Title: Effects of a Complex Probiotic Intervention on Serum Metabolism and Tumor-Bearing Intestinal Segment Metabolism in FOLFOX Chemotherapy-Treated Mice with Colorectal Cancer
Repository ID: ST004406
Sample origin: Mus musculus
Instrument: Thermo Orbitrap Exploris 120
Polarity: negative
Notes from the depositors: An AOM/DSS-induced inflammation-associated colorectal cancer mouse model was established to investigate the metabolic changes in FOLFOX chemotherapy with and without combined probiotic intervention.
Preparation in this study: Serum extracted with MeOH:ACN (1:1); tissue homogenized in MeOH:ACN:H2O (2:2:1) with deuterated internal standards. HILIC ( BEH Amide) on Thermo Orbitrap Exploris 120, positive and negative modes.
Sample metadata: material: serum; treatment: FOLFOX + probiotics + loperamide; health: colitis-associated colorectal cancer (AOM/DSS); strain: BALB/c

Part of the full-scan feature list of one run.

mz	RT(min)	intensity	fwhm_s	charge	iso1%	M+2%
192.961	4.18	8.1e4	2	-	-	-
197.957	4.18	7.2e4	4	-	-	-
274.879	4.18	6.5e4	2	-	-	-
392.834	4.18	6.3e4	5	-	-	-
166.014	4.18	6.2e4	6	-	-	-
82.954	4.18	5.8e4	5	-	-	-
208.937	4.18	5.1e4	4	-	-	-
303.130	4.18	5.1e4	4	-	-	-
342.875	4.18	4.9e4	6	-	-	-
327.001	4.18	4.8e4	3	-	-	-
181.937	4.18	4.3e4	8	-	-	-
321.063	4.18	4.0e4	6	-	-	-
351.073	4.18	3.9e4	3	-	-	-
296.085	4.18	3.7e4	4	-	-	-
216.964	4.18	3.6e4	4	-	-	-
360.952	4.18	3.3e4	3	-	-	-
373.042	4.18	3.3e4	3	-	-	-
364.950	4.18	3.3e4	6	-	-	-
418.777	4.18	3.1e4	6	-	-	-
199.953	4.18	3.0e4	2	-	-	-
264.965	4.18	2.8e4	5	-	-	-
407.976	4.18	2.8e4	2	-	-	-
212.969	4.18	2.7e4	10	-	-	-
234.012	4.18	2.7e4	2	-	-	-
357.011	4.18	2.6e4	3	-	-	-
262.953	4.19	2.5e5	5	-	-	-
85.029	4.19	2.1e5	3	-	-	-
333.058	4.19	1.3e5	3	-	-	-
281.978	4.19	9.4e4	4	-	-	-
340.930	4.19	8.3e4	4	-	-	-
261.001	4.19	7.5e4	3	-	-	-
282.947	4.19	7.3e4	8	-	-	-
243.895	4.19	4.4e4	6	-	-	-
304.999	4.19	3.0e4	8	-	-	-
274.990	4.20	2.9e4	11	-	-	-
141.016	4.22	1.2e6	5	-	-	-
111.008	4.22	8.2e5	3	1	5	-
187.024	4.22	4.5e4	7	-	-	-
174.992	4.22	2.7e4	44	-	-	-
171.006	4.23	4.0e5	9	1	4	17
200.965	4.23	1.0e5	14	-	-	-
101.981	4.23	6.1e4	45	-	-	-
260.088	4.23	3.8e4	5	-	-	-
86.033	4.23	3.6e4	3	-	-	-
181.009	4.23	3.1e4	33	-	-	-
356.993	4.23	2.9e4	10	-	-	-
212.980	4.24	3.7e5	3	-	-	-
303.082	4.24	2.2e5	3	-	-	-
285.072	4.24	1.6e5	2	-	-	-
173.965	4.24	1.2e5	40	-	-	-
129.012	4.24	2.7e4	6	-	-	-
253.009	4.24	2.6e4	8	-	-	-
686.785	4.26	3.6e4	3	-	-	-
246.980	4.26	2.6e4	28	-	-	-
138.980	4.27	4.7e4	8	-	-	-
189.040	4.28	5.9e4	4	-	-	-
300.048	4.28	3.8e4	10	-	-	-
595.770	4.31	2.7e5	5	2	59	-
162.030	4.31	7.6e4	48	1	12	-
229.010	4.31	5.6e4	2	-	-	-
175.024	4.32	1.2e6	4	1	6	1
157.014	4.32	1.3e5	4	-	-	-
274.975	4.32	3.1e4	31	-	-	-
88.988	4.36	5.4e5	11	-	-	-
101.024	4.36	3.7e5	10	-	-	-
616.192	4.39	7.2e4	4	2	57	-
794.823	4.40	7.0e4	3	-	-	-
217.991	4.42	4.1e4	26	-	-	-
275.088	4.42	2.9e4	6	-	-	-
673.281	4.44	6.2e4	2	-	-	-
710.814	4.46	2.6e5	4	2	65	-
660.291	4.46	1.6e5	3	2	67	-
158.993	4.46	1.5e5	5	-	-	-
494.682	4.48	3.9e4	6	2	73	-
174.988	4.50	1.8e5	20	1	5	-
289.114	4.50	2.7e4	6	-	-	-
781.317	4.53	2.1e5	3	2	80	-
154.975	4.53	3.2e4	16	-	-	-
101.024	4.54	4.9e5	5	-	-	-
239.039	4.54	1.1e5	34	-	-	-
696.283	4.54	5.0e4	6	2	74	-
203.103	4.55	5.2e4	17	-	-	-
818.851	4.56	1.3e6	5	2	81	-
829.842	4.56	1.3e5	5	2	81	-
545.565	4.56	9.1e4	5	3	79	-
90.984	4.56	4.7e4	4	-	-	-
837.828	4.56	4.4e4	4	2	86	-
840.833	4.56	4.1e4	4	2	106	-
91.040	4.56	3.7e4	4	-	-	-
787.315	4.56	3.4e4	6	2	102	-
141.016	4.58	9.3e5	15	-	-	-
768.327	4.58	5.2e5	5	2	67	-
143.991	4.58	6.9e4	43	-	-	-
259.022	4.58	4.9e4	13	-	-	-
673.704	4.58	3.9e4	6	2	58	-
779.318	4.58	3.7e4	4	2	89	-
140.011	4.58	3.3e4	13	-	-	-
299.005	4.58	2.9e4	43	-	-	-
511.883	4.58	2.6e4	4	3	121	-
101.024	4.59	5.9e5	19	-	-	-
